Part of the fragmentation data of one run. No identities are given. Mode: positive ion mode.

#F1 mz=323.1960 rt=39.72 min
m/z,相対強度
182.024,0.05
221.153,0.06
237.100,0.04
321.239,0.14
321.341,0.12
323.196,1.00

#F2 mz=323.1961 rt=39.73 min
m/z,相対強度
112.072,0.05
114.094,0.05
175.156,0.05
202.081,0.03
223.121,0.06
229.996,0.06
249.308,0.07
293.260,0.08
295.139,0.02
303.855,0.08
307.108,0.09
309.150,0.06
320.155,0.03
321.195,0.06
321.230,0.05
321.259,0.05
323.197,1.00

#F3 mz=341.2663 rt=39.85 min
m/z,相対強度
119.018,0.02
136.893,0.10
188.034,0.14
283.170,0.11
299.311,0.04
311.778,0.05
324.320,0.09
336.694,0.02
338.111,0.09
339.165,0.04
341.265,1.00

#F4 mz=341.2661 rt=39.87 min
m/z,相対強度
139.984,0.08
169.072,0.13
184.080,0.07
219.839,0.08
223.995,0.06
233.225,0.10
242.975,0.10
287.024,0.13
287.928,0.13
330.173,0.16
336.982,0.07
338.220,0.02
341.268,1.00

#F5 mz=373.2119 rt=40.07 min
m/z,相対強度
94.883,0.05
105.033,0.07
198.931,0.08
200.153,0.06
201.246,0.05
279.890,0.07
282.257,0.08
283.260,0.06
306.189,0.05
319.166,0.07
322.307,0.06
333.059,0.07
363.768,0.05
369.113,0.06
370.263,0.05
371.159,0.07
371.213,0.06
371.282,0.08
373.214,1.00

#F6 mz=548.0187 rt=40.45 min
m/z,相対強度
115.115,0.18
144.117,0.19
146.984,0.21
189.151,0.18
245.134,0.24
252.239,0.19
271.164,0.24
322.861,0.18
329.205,0.25
383.316,0.18
416.760,0.22
456.012,0.20
485.962,0.18
487.278,0.48
499.659,0.18
509.355,0.21
511.817,0.24
513.343,0.23
523.994,0.44
529.004,0.19
545.365,1.00
546.286,0.35
546.358,0.71
546.475,0.17
548.013,0.72

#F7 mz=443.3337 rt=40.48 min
m/z,相対強度
123.082,0.20
131.136,0.17
275.209,0.09
340.333,0.04
360.170,0.11
362.832,0.13
373.211,0.14
378.330,0.30
401.254,0.07
440.286,0.21
441.307,0.15
443.334,1.00

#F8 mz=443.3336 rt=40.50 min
m/z,相対強度
200.147,0.09
242.957,0.03
305.157,0.09
307.077,0.07
309.224,0.11
330.111,0.09
345.811,0.03
349.206,0.03
373.217,0.06
374.200,0.05
377.264,0.12
378.269,0.11
378.358,0.14
383.204,0.12
400.216,0.09
440.262,0.10
440.337,0.07
441.276,0.10
441.316,0.10
441.393,0.08
443.332,1.00

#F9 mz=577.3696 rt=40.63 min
m/z,相対強度
191.128,0.37
193.136,0.38
199.105,0.35
200.119,0.40
213.090,0.37
213.111,0.40
237.201,0.31
247.822,0.43
267.177,0.45
281.203,0.37
281.857,0.46
282.866,0.54
338.674,0.41
356.227,0.33
365.739,0.38
447.269,0.32
455.423,0.33
499.983,0.43
501.153,0.45
538.333,0.40
541.337,0.37
547.368,0.38
548.346,0.40
551.516,0.35
554.607,0.31
554.855,0.31
571.522,0.36
574.139,0.31
574.625,0.43
574.859,0.33
575.422,1.00
575.501,0.56
575.703,0.43
577.377,0.92

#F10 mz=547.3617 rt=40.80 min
m/z,相対強度
104.102,0.11
158.087,0.11
193.134,0.11
211.057,0.09
220.134,0.12
273.178,0.12
374.241,0.09
391.295,0.09
413.289,0.10
481.266,0.09
483.318,0.09
508.355,0.09
512.337,0.10
524.003,0.13
528.364,0.16
538.333,0.12
542.475,0.11
544.793,0.13
545.368,0.45
545.480,0.14
545.838,0.11
547.369,1.00

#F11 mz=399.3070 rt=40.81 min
m/z,相対強度
124.996,0.15
132.079,0.10
184.074,0.14
192.822,0.02
250.241,0.08
257.930,0.02
280.256,0.10
334.275,0.06
339.165,0.09
342.840,0.09
343.186,0.07
344.968,0.05
355.375,0.15
376.225,0.09
376.966,0.09
377.758,0.03
379.290,0.07
379.325,0.07
391.740,0.11
392.847,0.14
397.222,0.12
397.301,0.08
399.304,1.00

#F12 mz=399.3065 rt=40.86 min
m/z,相対強度
152.979,0.07
184.077,0.16
188.070,0.16
226.961,0.22
228.996,0.16
246.229,0.25
264.303,0.12
273.175,0.12
285.155,0.03
311.280,0.12
321.167,0.16
343.917,0.24
347.103,0.23
358.155,0.19
379.303,0.19
379.341,0.04
380.314,0.07
381.342,0.29
387.005,0.14
397.334,0.13
397.675,0.07
399.306,1.00

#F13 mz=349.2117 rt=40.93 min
m/z,相対強度
87.921,0.07
124.013,0.08
135.120,0.08
186.120,0.01
188.239,0.06
225.146,0.07
247.250,0.12
261.131,0.08
309.231,0.10
321.797,0.06
331.280,0.07
338.276,0.05
340.364,0.07
347.210,0.16
349.210,1.00

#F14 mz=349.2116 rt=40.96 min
m/z,相対強度
121.099,0.10
123.120,0.08
170.007,0.02
208.113,0.10
238.271,0.09
258.761,0.06
265.205,0.08
287.735,0.07
291.183,0.10
293.958,0.10
305.142,0.07
306.290,0.02
307.844,0.07
335.305,0.06
340.011,0.04
345.940,0.08
347.180,0.06
347.317,0.05
349.209,1.00

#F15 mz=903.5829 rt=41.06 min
m/z,相対強度
146.981,0.55
162.955,0.61
185.074,0.72
208.139,0.54
248.192,0.61
284.192,0.55
365.755,0.79
469.552,0.53
473.312,0.49
487.327,0.51
549.333,0.75
571.033,0.51
576.702,0.71
624.284,0.56
626.253,0.48
629.616,0.48
645.471,0.56
651.421,0.58
729.533,0.47
766.536,0.52
775.539,0.94
776.529,1.00
777.436,0.48
806.526,0.49
807.579,0.53
833.587,0.73
834.619,0.67
835.615,0.72
835.698,0.65
836.635,0.47
866.035,0.56
876.523,0.48
899.198,0.48
900.627,0.67
900.751,0.51
901.927,0.61

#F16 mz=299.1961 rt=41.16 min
m/z,相対強度
58.078,0.17
112.926,0.17
126.877,0.12
160.978,0.14
188.987,0.15
234.106,0.19
240.231,0.11
251.104,0.16
256.234,0.06
257.114,0.10
277.258,0.05
278.946,0.14
297.100,0.15
297.264,0.17
299.193,1.00

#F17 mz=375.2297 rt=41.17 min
m/z,相対強度
88.065,0.14
141.080,0.26
287.176,0.31
291.274,0.16
299.032,0.10
305.170,0.13
332.286,0.21
344.717,0.24
357.146,0.04
371.163,0.21
375.225,1.00

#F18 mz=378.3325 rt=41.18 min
m/z,相対強度
135.083,0.40
151.111,0.41
161.059,0.31
178.979,0.26
184.083,0.51
192.196,0.06
245.240,0.32
262.250,0.39
277.213,0.29
303.783,0.41
308.920,0.31
311.280,0.49
343.180,0.44
349.154,0.49
359.247,0.31
374.061,0.24
375.209,0.19
376.232,1.00

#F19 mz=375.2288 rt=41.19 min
m/z,相対強度
119.937,0.12
139.061,0.26
149.023,0.25
241.160,0.07
255.233,0.25
275.160,0.25
295.150,0.28
302.872,0.11
305.247,0.15
308.127,0.15
325.152,0.24
328.275,0.23
342.189,0.17
359.175,0.25
360.828,0.20
372.279,0.25
373.230,0.27
373.280,0.20
375.231,1.00

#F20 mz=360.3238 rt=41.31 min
m/z,相対強度
158.969,0.10
170.163,0.21
184.069,0.15
199.155,0.08
208.908,0.04
211.905,0.09
218.177,0.06
226.957,0.31
227.161,0.13
229.835,0.10
268.290,0.11
304.296,0.14
340.345,0.18
343.187,0.15
358.189,0.10
358.237,0.13
358.369,0.28
360.325,1.00

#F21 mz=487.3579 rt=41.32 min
m/z,相対強度
142.178,0.05
159.049,0.14
269.196,0.11
304.914,0.08
308.909,0.10
419.277,0.05
467.193,0.09
484.416,0.11
484.963,0.09
485.195,0.09
485.297,0.13
485.339,0.07
485.568,0.03
487.362,1.00

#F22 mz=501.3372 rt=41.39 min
m/z,相対強度
136.896,0.15
221.139,0.10
226.960,0.13
228.957,0.08
232.130,0.18
277.186,0.14
286.018,0.17
363.947,0.16
367.186,0.08
375.224,0.14
414.297,0.13
434.727,0.09
443.267,0.17
455.323,0.09
456.349,0.10
458.330,0.10
475.399,0.12
484.311,0.12
499.216,0.11
499.282,0.09
499.333,0.37
499.402,0.26
499.657,0.21
499.717,0.17
501.337,1.00

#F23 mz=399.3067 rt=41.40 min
m/z,相対強度
115.024,0.19
133.095,0.20
191.057,0.02
203.773,0.02
214.128,0.09
226.149,0.10
258.196,0.16
265.954,0.11
270.997,0.10
283.261,0.11
284.256,0.05
300.186,0.10
313.371,0.09
326.290,0.10
338.342,0.13
354.402,0.09
380.321,0.11
396.363,0.20
397.088,0.08
397.306,0.12
397.343,0.13
397.773,0.11
399.308,1.00

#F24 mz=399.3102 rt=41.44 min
m/z,相対強度
123.118,0.11
125.001,0.09
231.740,0.07
257.194,0.10
286.146,0.12
321.334,0.09
330.115,0.07
338.353,0.09
338.393,0.10
352.305,0.10
359.964,0.09
397.223,0.04
397.274,0.07
397.742,0.09
399.305,1.00

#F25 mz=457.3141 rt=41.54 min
m/z,相対強度
184.131,0.14
275.748,0.13
290.908,0.09
317.318,0.05
352.256,0.11
367.876,0.12
385.285,0.10
391.304,0.08
393.273,0.07
408.340,0.08
411.302,0.09
419.143,0.07
431.428,0.12
443.108,0.06
451.848,0.10
455.278,0.06
455.342,0.13
457.312,1.00

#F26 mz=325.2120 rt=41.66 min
m/z,相対強度
163.882,0.12
191.095,0.14
283.043,0.15
311.971,0.05
323.173,0.15
323.242,0.12
325.213,1.00

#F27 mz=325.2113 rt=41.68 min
m/z,相対強度
117.022,0.10
123.940,0.13
135.078,0.08
175.055,0.10
191.799,0.07
193.090,0.09
219.135,0.08
238.142,0.08
245.885,0.05
252.246,0.09
264.173,0.09
266.002,0.06
267.187,0.07
281.119,0.07
307.164,0.07
309.276,0.10
314.057,0.10
316.699,0.07
320.144,0.06
323.129,0.05
323.182,0.07
323.286,0.09
325.213,1.00

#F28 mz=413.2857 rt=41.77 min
m/z,相対強度
51.048,0.02
105.068,0.07
184.064,0.12
211.064,0.14
290.878,0.10
297.848,0.20
301.137,0.11
335.094,0.08
351.749,0.02
394.303,0.09
408.119,0.06
410.368,0.09
411.267,0.13
413.287,1.00

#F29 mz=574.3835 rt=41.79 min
m/z,相対強度
133.081,0.25
146.982,1.00
178.126,0.20
184.066,0.25
253.796,0.24
274.191,0.22
296.267,0.28
327.224,0.22
343.212,0.19
346.191,0.28
369.341,0.33
370.342,0.21
371.374,0.32
372.850,0.19
382.208,0.31
393.064,0.22
429.332,0.21
437.292,0.24
444.943,0.24
472.524,0.20
479.274,0.25
487.317,0.21
512.285,0.20
515.307,0.72
515.373,0.19
516.300,0.25
525.042,0.25
533.532,0.28
571.352,0.27
571.401,0.31
571.726,0.27
572.050,0.30
572.343,0.26
572.411,0.18
572.449,0.32
574.386,0.90

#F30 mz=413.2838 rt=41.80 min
m/z,相対強度
123.113,0.11
177.029,0.10
179.141,0.08
224.120,0.02
231.007,0.09
261.037,0.12
265.140,0.09
312.312,0.09
313.321,0.12
337.387,0.09
344.986,0.07
350.824,0.11
351.185,0.11
387.693,0.14
388.112,0.16
393.300,0.08
410.158,0.06
410.311,0.08
411.129,0.13
411.302,0.08
413.283,1.00

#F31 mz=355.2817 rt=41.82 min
m/z,相対強度
115.090,0.09
241.008,0.09
315.122,0.09
316.274,0.04
321.319,0.11
338.337,0.10
343.197,0.09
353.185,0.07
353.277,0.09
353.316,0.10
355.282,1.00

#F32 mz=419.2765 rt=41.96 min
m/z,相対強度
136.127,0.10
154.154,0.09
167.069,0.06
261.112,0.11
309.385,0.09
326.994,0.09
352.868,0.09
403.309,0.09
409.301,0.06
415.037,0.05
417.195,0.04
419.278,1.00

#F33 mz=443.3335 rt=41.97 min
m/z,相対強度
125.005,0.25
165.160,0.17
184.085,0.44
197.079,0.32
264.719,0.33
281.213,0.33
337.103,0.31
359.062,0.18
375.235,0.16
376.187,0.15
379.281,0.21
392.150,0.13
418.171,0.14
425.382,0.21
439.199,0.16
441.263,0.18
441.303,0.35
443.334,1.00

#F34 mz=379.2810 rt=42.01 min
m/z,相対強度
156.140,0.27
158.150,0.24
201.141,0.04
306.199,0.16
328.307,0.10
337.263,0.13
359.013,0.27
376.364,0.07
377.290,0.22
379.275,1.00

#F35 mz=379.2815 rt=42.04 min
m/z,相対強度
156.141,0.15
217.089,0.11
237.113,0.17
262.138,0.11
266.219,0.02
327.120,0.14
351.201,0.12
376.235,0.20
376.318,0.10
377.220,0.15
377.260,0.05
379.284,1.00

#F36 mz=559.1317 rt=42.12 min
m/z,相対強度
96.002,0.06
131.107,0.07
179.109,0.07
203.001,0.05
212.872,0.05
219.161,0.06
262.933,0.06
267.840,0.08
278.176,0.05
299.056,0.08
302.135,0.07
329.204,0.07
332.920,0.05
352.330,0.06
355.322,0.06
357.187,0.08
372.136,0.05
373.092,0.05
383.242,0.06
501.175,0.06
513.032,0.06
525.588,0.08
526.331,0.06
528.779,0.07
555.538,0.07
556.987,0.09
557.147,0.05
557.188,0.07
557.389,0.05
557.452,0.07
559.130,1.00

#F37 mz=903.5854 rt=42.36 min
m/z,相対強度
177.121,0.76
184.071,1.00
199.099,0.58
287.196,0.70
288.694,0.62
315.168,0.62
325.227,0.85
359.216,0.53
360.687,0.65
419.269,0.60
473.822,0.61
480.315,0.56
528.364,0.68
564.385,0.62
575.898,0.78
604.059,0.64
625.285,0.65
647.447,0.78
649.509,0.68
651.535,0.73
746.555,0.53
751.524,0.55
773.996,0.54
775.513,0.73
776.526,0.66
808.601,0.59
816.542,0.53
834.599,0.83
835.603,0.80
854.456,0.55
899.919,0.58
900.067,0.64
900.542,0.60
901.551,0.96
901.611,0.66
902.049,0.73

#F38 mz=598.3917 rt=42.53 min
m/z,相対強度
133.081,0.55
144.079,0.75
160.111,0.61
186.122,0.63
222.157,0.56
243.136,0.63
259.181,0.56
280.193,0.67
286.200,0.79
292.198,0.55
304.164,0.62
307.886,0.61
317.726,0.63
386.250,0.54
397.222,0.57
407.757,0.64
411.903,0.65
412.311,0.57
457.793,0.57
473.982,0.60
495.312,0.57
497.536,0.81
505.659,0.62
542.322,0.70
579.665,0.54
595.313,0.54
595.727,1.00
596.368,0.78
596.702,0.56

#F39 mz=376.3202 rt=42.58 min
m/z,相対強度
84.948,0.02
149.062,0.13
161.147,0.22
175.039,0.16
227.026,0.14
330.349,0.15
335.297,0.18
348.251,0.17
350.686,0.09
374.314,0.10
376.317,1.00

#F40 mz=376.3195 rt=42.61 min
m/z,相対強度
103.848,0.09
151.020,0.26
151.144,0.24
235.147,0.26
307.265,0.15
317.218,0.24
331.174,0.16
376.315,1.00

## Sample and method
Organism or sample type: Mus musculus
Instrument: maXis
This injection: material: serum
Project: Autism MIA mouse model 20140808
MassIVE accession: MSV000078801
